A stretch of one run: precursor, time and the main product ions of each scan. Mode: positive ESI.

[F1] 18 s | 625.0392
622.0287|100
623.0316|19
540.0067|12
477.9898|4
558.0174|4
393.9711|3
475.9940|3
455.9869|2

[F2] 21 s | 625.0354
622.0291|100
623.0323|19
540.0060|12
477.9892|5
558.0166|5
475.9944|3
393.9708|3
455.9878|3
413.9764|2

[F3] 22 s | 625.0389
622.0287|100
623.0311|19
540.0062|13
477.9893|5
558.0176|4
393.9718|3
475.9939|3
455.9890|3
413.9756|2

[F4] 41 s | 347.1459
136.0622|100
347.1464|23
137.0469|20
303.1196|15
200.1161|13
137.0646|8
186.1008|8
97.0282|6
288.1317|4
185.0929|4
197.0913|4
244.1404|3
287.0873|3
180.0880|3

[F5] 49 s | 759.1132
622.0271|100
121.0648|29
623.0320|17
138.0925|15
136.0612|4
624.0315|4
122.0690|4
540.0012|3
139.0944|3
739.9478|3

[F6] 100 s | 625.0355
622.0294|100
623.0319|19
540.0063|11
477.9901|4
558.0174|4
475.9939|3
393.9719|2

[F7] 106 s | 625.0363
622.0287|100
623.0321|19
540.0062|11
477.9904|5
558.0159|4
393.9711|2
475.9933|2
455.9877|2

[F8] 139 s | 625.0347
622.0288|100
623.0317|18
540.0071|12
477.9904|4
558.0165|4
393.9716|3
475.9951|3
455.9890|2

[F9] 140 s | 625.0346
622.0291|100
623.0319|21
540.0063|12
477.9898|5
558.0161|4
475.9944|3
393.9706|2
455.9889|2

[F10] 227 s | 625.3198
622.0285|100
623.0317|28
540.0059|13
477.9888|6
558.0170|5
475.9944|3
393.9713|3
455.9892|3
541.0093|3
413.9776|2
331.9539|2

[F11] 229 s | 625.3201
622.0291|100
623.0322|28
540.0063|13
477.9896|5
558.0167|4
393.9716|3
455.9879|3
475.9950|3
541.0098|2
415.9733|2

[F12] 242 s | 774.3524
402.1156|100
501.1833|88
572.2173|48
245.0761|36
287.0884|26
502.1862|22
473.1882|18
403.1192|16
643.2570|15
573.2230|14
158.0450|11
288.0856|10
574.2275|10
384.1067|9

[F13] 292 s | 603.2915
427.2590|100
409.2487|58
428.2615|27
383.2700|17
506.2340|12
410.2525|12
339.1751|12
424.1702|8
486.2634|8
173.1064|8
148.0042|7
507.2306|6
174.1174|6
161.1083|6

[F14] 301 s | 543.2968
148.0042|100
484.2487|74
485.2498|25
543.2961|23
359.2367|9
150.0003|8
337.2492|5
149.0047|5

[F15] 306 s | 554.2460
554.2457|100
536.2385|11
537.2274|3
148.0042|2
502.2661|2
520.2714|2
518.2185|2

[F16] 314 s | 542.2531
542.2529|100
540.2318|5

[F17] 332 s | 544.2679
544.2674|100
148.0040|6
542.2475|5
484.2554|3
526.2679|3
508.2458|3
510.2169|2
527.2664|2
520.2390|1
541.2645|1
509.2597|1

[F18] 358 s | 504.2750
148.0054|100
486.2668|47
363.2545|23
487.2673|16
502.2610|13
165.1287|8
149.0075|7
319.2283|7
504.2786|7
289.2101|6
150.0040|5
364.2580|5
361.2611|5

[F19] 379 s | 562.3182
526.2971|100
527.2991|31
148.0045|18
562.3149|15
505.2356|13
544.3030|12
528.2974|9
146.9825|8
545.3124|4
506.2369|4
546.3145|3
184.0739|2
351.3115|2
529.2973|2

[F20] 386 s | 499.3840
499.3850|100
236.1499|33
361.2740|30
100.1137|24
337.2733|22
144.1011|22
357.2183|21
120.9662|17
184.0728|17
186.0756|11

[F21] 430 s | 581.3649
581.3664|100
184.0743|17

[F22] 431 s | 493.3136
493.3154|100
184.0730|15
353.3085|10
355.3201|8
313.2778|7
254.2520|5

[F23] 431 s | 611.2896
611.2877|100
567.2946|35
538.2606|32
184.0752|14
568.3031|13
609.3451|12
539.2601|10
552.2824|8
494.2576|8
451.2155|6
540.2553|6
466.2300|6
465.2274|5
421.2347|5

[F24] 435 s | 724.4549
184.0746|100
185.0748|12
724.4554|11
365.1378|4

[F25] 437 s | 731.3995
731.3985|100
184.0736|17
632.3314|7
433.2094|5

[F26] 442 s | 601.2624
601.2621|100
345.0208|6
270.9847|5
541.3398|4
288.9935|4
164.1072|3

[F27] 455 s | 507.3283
507.3299|100
195.0002|7
367.3228|5

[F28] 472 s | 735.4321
735.4315|100
636.3631|14
437.2484|6

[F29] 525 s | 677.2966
581.2430|100
637.3035|67
582.2466|34
525.1819|23
638.3101|17
337.0257|15
393.0883|13
526.1877|10
675.4666|10
394.0906|7
583.2489|6
469.1183|5
677.3032|4
639.3019|3

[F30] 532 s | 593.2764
593.2765|100
533.2542|19
534.2618|7
184.8944|6
284.8118|5
252.8748|5
346.7900|4

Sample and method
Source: Kyphosus
Acquired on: maXis
Study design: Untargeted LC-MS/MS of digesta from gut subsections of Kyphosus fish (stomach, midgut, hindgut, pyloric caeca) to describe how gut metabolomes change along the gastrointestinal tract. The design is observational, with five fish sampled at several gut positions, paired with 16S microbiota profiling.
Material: gut digesta
Extract: 50% MeOH/H2O
Gut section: stomach
Method: polar C18, ESI positive, DDA, maXis HD
Dataset: Fishgut Samples from Kona June 2019
Accession: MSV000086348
